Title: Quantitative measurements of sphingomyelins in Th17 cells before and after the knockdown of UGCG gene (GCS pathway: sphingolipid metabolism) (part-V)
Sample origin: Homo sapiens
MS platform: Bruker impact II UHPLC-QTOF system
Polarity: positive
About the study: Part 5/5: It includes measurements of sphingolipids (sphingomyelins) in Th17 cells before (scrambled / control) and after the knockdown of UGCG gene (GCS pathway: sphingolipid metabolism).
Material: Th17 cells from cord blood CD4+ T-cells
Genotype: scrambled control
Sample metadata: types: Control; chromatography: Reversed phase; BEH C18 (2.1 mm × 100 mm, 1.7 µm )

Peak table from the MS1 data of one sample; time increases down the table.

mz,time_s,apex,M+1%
760.196,336,4.0e3,72
925.262,336,3.8e3,-
926.260,336,3.8e3,50
290.054,336,1.2e3,-
823.084,336,8.0e2,-
291.016,337,1.3e3,-
800.569,337,9.2e2,68
748.540,337,1.7e3,38
212.894,337,9.7e2,-
747.538,337,9.6e2,-
481.361,337,8.4e2,-
728.497,337,8.0e2,-
601.514,338,3.8e3,-
579.428,338,1.8e3,53
744.548,339,4.5e3,50
595.407,339,2.9e3,54
536.161,339,2.5e3,-
306.035,339,1.0e3,-
631.116,339,9.2e2,120
645.792,339,9.1e2,-
937.655,339,8.5e2,91
307.031,339,2.1e3,-
537.162,339,1.6e3,-
538.159,339,1.3e3,-
711.489,339,9.3e2,51
593.438,339,8.4e2,-
557.443,339,8.3e2,-
559.370,339,8.3e2,-
644.489,340,1.4e3,-
831.688,340,1.2e3,53
778.553,340,9.2e2,82
604.411,340,8.5e2,-
624.388,340,2.1e3,52
770.562,340,1.5e3,-
916.144,340,1.0e3,63
620.460,340,9.4e2,-
748.037,340,8.1e2,-
703.534,340,7.8e2,-
764.517,341,4.0e3,56
586.434,341,3.7e3,41
790.532,341,3.0e3,51
700.229,341,3.0e3,58
523.371,341,2.7e3,45
689.381,341,1.3e3,-
542.488,341,1.2e3,41
695.512,341,9.6e2,-
237.909,341,8.5e2,-
691.380,341,7.7e2,-
549.408,341,3.7e3,42
489.311,341,3.5e3,34
608.414,341,7.7e2,-
691.542,342,3.4e3,-
547.396,342,1.3e3,41
766.566,342,1.1e3,53
915.642,342,1.0e3,65
363.073,342,8.5e2,-
301.138,342,2.7e3,-
463.411,342,2.5e3,32
585.351,342,2.0e3,37
244.876,342,1.3e3,-
701.405,342,9.3e2,-
501.366,342,8.4e2,-
647.477,343,9.0e2,-
734.527,343,8.1e2,-
736.578,343,7.8e2,-
725.519,343,9.5e2,72
521.524,343,7.5e2,-
719.563,344,1.4e3,-
411.380,344,8.7e2,-
518.474,344,8.1e2,-
385.809,344,1.5e3,43
387.230,344,1.4e3,-
893.631,344,1.4e3,92
617.413,344,8.7e2,-
449.335,344,7.9e2,-
788.621,345,5.3e3,58
846.534,345,3.3e3,44
940.517,345,1.3e3,-
421.283,345,1.1e3,-
956.491,345,9.7e2,-
405.309,345,7.9e2,-
387.359,345,5.2e3,34
844.484,345,4.2e3,68
872.532,345,1.6e3,44
394.814,345,1.3e3,-
847.490,345,1.2e3,-
564.434,346,3.5e3,47
666.597,346,3.5e3,48
804.604,346,3.3e3,56
574.476,346,3.0e3,46
830.560,346,2.7e3,52
590.450,346,2.7e3,35
790.568,346,2.3e3,58
748.525,346,2.0e3,56
870.500,346,1.6e3,52
703.507,346,1.1e3,-
412.262,346,8.7e2,-
826.585,346,8.6e2,-
526.478,346,4.3e3,30
548.460,346,4.3e3,35
552.494,346,3.8e3,33
872.119,346,1.6e3,78
646.474,346,1.5e3,-
653.545,346,1.5e3,-
263.098,346,1.1e3,-
790.627,346,1.0e3,-
655.500,346,8.6e2,-
702.502,346,8.1e2,-
834.594,347,3.1e3,-
750.558,347,2.1e3,51
672.491,347,1.3e3,-
698.506,347,9.7e2,-
589.514,347,7.7e2,-
852.420,347,4.5e3,44
716.553,347,3.4e3,-
404.385,347,3.0e3,26
876.379,347,2.1e3,52
842.386,347,2.0e3,-
844.384,347,2.0e3,43
412.184,347,1.9e3,-
760.506,347,1.8e3,52
742.567,347,1.1e3,-
692.613,347,9.4e2,-
243.208,347,9.0e2,-
728.845,347,8.1e2,-
734.492,348,3.9e3,44
729.018,348,3.0e3,-
896.434,348,2.5e3,46
386.374,348,2.4e3,-
733.431,348,1.5e3,77
707.398,348,1.4e3,-
871.617,348,1.4e3,89
829.462,348,1.4e3,71
836.532,348,1.2e3,-
827.469,348,1.2e3,-
786.474,348,1.2e3,-
764.586,348,1.2e3,-
784.507,348,9.4e2,-
707.167,348,9.0e2,-
712.516,348,8.0e2,-
884.599,348,4.2e3,55
878.431,348,3.8e3,50
826.505,348,3.3e3,50
732.753,348,2.6e3,45
691.568,348,1.9e3,54
826.412,348,1.9e3,54
538.515,348,1.8e3,-
733.411,348,1.4e3,-
868.350,348,1.4e3,-
706.866,348,1.2e3,-
871.402,348,1.2e3,-
896.364,348,1.0e3,-
732.966,348,9.6e2,-
866.351,348,9.5e2,-
706.081,348,9.0e2,-
706.047,348,8.6e2,-
733.132,348,8.6e2,-
900.572,348,8.4e2,-
883.522,348,8.1e2,-
1000.459,348,7.8e2,-
755.033,349,4.9e3,15
520.504,349,2.5e3,35
868.401,349,2.3e3,-
922.449,349,2.1e3,54
902.395,349,2.0e3,55
732.311,349,1.7e3,-
855.479,349,1.6e3,50
732.884,349,1.5e3,-
732.258,349,1.4e3,-
706.881,349,1.4e3,-
732.234,349,1.3e3,-
733.030,349,1.2e3,-
853.482,349,1.2e3,-
706.219,349,1.1e3,-
843.388,349,1.1e3,-
734.426,349,1.0e3,-
934.495,349,1.0e3,-
388.251,349,8.8e2,-
732.036,349,8.2e2,-
974.459,349,8.2e2,-
789.467,349,8.0e2,-
492.473,349,2.0e3,38
409.378,349,1.7e3,-
930.443,349,1.3e3,-
532.466,349,1.3e3,-
580.489,349,1.2e3,-
854.467,349,1.2e3,-
818.597,349,1.1e3,-
731.600,349,9.2e2,-
792.548,350,5.2e3,-
849.605,350,1.5e3,80
792.582,350,2.9e3,-
727.034,350,2.0e3,-
657.400,351,2.2e3,43
830.455,351,8.7e2,-
827.591,351,1.4e3,-
873.415,351,1.3e3,-
889.474,351,1.2e3,-
554.453,351,1.1e3,-
863.388,351,1.0e3,-
